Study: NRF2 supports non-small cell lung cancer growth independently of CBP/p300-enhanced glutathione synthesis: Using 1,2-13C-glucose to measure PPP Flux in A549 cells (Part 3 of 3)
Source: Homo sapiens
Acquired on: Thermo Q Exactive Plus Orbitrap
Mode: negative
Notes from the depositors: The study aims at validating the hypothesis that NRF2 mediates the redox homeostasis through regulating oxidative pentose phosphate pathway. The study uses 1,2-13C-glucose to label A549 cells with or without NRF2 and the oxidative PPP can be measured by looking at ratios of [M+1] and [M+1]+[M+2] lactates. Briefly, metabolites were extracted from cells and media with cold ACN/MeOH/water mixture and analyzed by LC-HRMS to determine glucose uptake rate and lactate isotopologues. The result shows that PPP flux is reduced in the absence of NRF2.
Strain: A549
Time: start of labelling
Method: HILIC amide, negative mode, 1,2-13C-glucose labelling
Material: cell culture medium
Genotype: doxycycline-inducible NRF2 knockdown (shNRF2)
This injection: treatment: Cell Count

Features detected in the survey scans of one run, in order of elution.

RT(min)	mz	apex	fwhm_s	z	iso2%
7.18	94.979	1.3e6	1	-	-
7.18	96.968	8.8e5	2	-	-
7.18	76.969	1.1e5	2	-	-
7.19	116.886	1.1e5	8	-	-
7.19	172.883	8.2e4	8	-	-
7.20	154.938	1.1e5	8	-	-
7.21	136.990	5.3e5	38	-	-
7.21	116.923	9.2e4	4	-	-
7.21	170.045	7.9e4	5	-	-
7.21	229.001	7.4e4	5	-	-
7.21	94.979	1.4e6	2	-	-
7.21	142.019	2.8e5	10	-	-
7.21	155.070	9.4e4	9	-	-
7.21	76.969	1.4e5	2	-	-
7.22	96.968	9.5e5	10	-	-
7.22	155.009	7.3e4	5	-	-
7.24	155.063	1.2e5	6	-	-
7.24	117.928	1.3e6	3	-	-
7.25	116.968	9.4e4	6	-	-
7.25	212.928	7.6e4	9	-	-
7.25	173.031	7.5e4	7	-	-
7.25	125.899	1.9e5	3	-	-
7.25	169.876	9.2e4	8	-	-
7.27	125.899	1.6e5	2	-	-
7.28	116.933	4.0e5	6	-	-
7.29	154.938	1.1e5	4	-	-
7.29	117.927	1.4e6	4	-	-
7.29	156.943	1.5e5	60	-	-
7.29	99.924	1.3e5	18	-	-
7.30	134.046	1.1e6	12	-	-
7.31	116.933	4.1e5	2	-	-
7.31	125.899	2.0e5	4	-	-
7.31	116.968	7.9e4	3	-	-
7.32	76.969	1.3e5	5	-	-
7.32	155.063	1.0e5	3	-	-
7.32	142.019	2.6e5	1	-	-
7.32	116.923	9.7e4	7	-	-
7.32	172.950	9.6e4	5	-	-
7.32	137.026	8.4e4	2	-	-
7.33	116.933	3.9e5	2	-	-
7.33	125.899	1.8e5	5	-	-
7.33	76.969	9.1e4	1	-	-
7.33	383.066	7.4e4	3	-	-
7.34	154.939	1.2e5	4	-	-
7.34	137.026	9.0e4	3	-	-
7.35	116.930	2.2e5	2	-	-
7.35	172.950	8.3e4	5	-	-
7.36	117.928	1.4e6	3	-	-
7.37	96.968	8.1e5	2	-	-
7.38	155.063	1.2e5	8	-	-
7.38	173.031	7.5e4	4	-	-
7.39	116.968	1.0e5	9	-	-
7.39	137.026	8.9e4	2	-	-
7.40	76.969	1.2e5	5	-	-
7.40	169.876	8.5e4	7	-	-
7.40	134.046	1.3e6	8	-	-
7.40	116.923	9.4e4	8	-	-
7.40	172.949	9.1e4	10	-	-
7.41	117.928	1.3e6	2	-	-
7.41	116.933	4.6e5	9	-	-
7.41	142.019	3.0e5	6	-	-
7.42	140.985	2.4e5	87	-	-
7.42	154.940	1.0e5	2	-	-
7.42	96.968	8.1e5	3	-	-
7.42	125.899	1.9e5	2	-	-
7.43	61.019	1.6e5	4	-	-
7.43	173.030	8.2e4	4	-	-
7.44	62.003	2.4e5	4	-	-
7.44	98.024	6.0e5	1	-	-
7.44	117.018	5.1e5	1	-	-
7.44	109.040	2.0e5	1	-	-
7.44	96.008	1.3e5	1	-	-
7.44	116.034	1.1e5	1	-	-
7.44	95.024	1.1e5	3	-	-
7.44	125.035	9.8e4	5	-	-
7.44	110.035	9.2e4	8	-	-
7.44	99.019	7.1e4	12	-	-
7.45	142.019	2.2e5	1	-	-
7.46	125.899	1.7e5	3	-	-
7.46	76.969	1.1e5	3	-	-
7.46	169.876	9.1e4	5	-	-
7.47	94.979	1.3e6	4	-	-
7.48	116.886	1.0e5	4	-	-
7.48	134.046	1.2e6	2	-	-
7.48	142.019	2.9e5	9	-	-
7.49	61.020	1.5e5	1	-	-
7.49	316.927	7.6e4	16	-	-
7.49	125.899	2.5e5	4	-	-
7.50	137.026	8.2e4	4	-	-
7.50	243.033	9.2e4	14	3	-
7.50	324.914	8.0e4	2	-	-
7.51	116.933	4.3e5	3	-	-
7.51	155.064	1.2e5	3	-	-
7.51	116.968	9.9e4	3	-	-
7.51	165.021	8.6e4	15	-	-
7.51	173.031	8.0e4	3	-	-
7.53	154.939	1.2e5	2	-	-
7.53	172.884	8.1e4	7	-	-
7.54	76.969	1.2e5	3	-	-
7.54	169.876	7.7e4	2	-	-
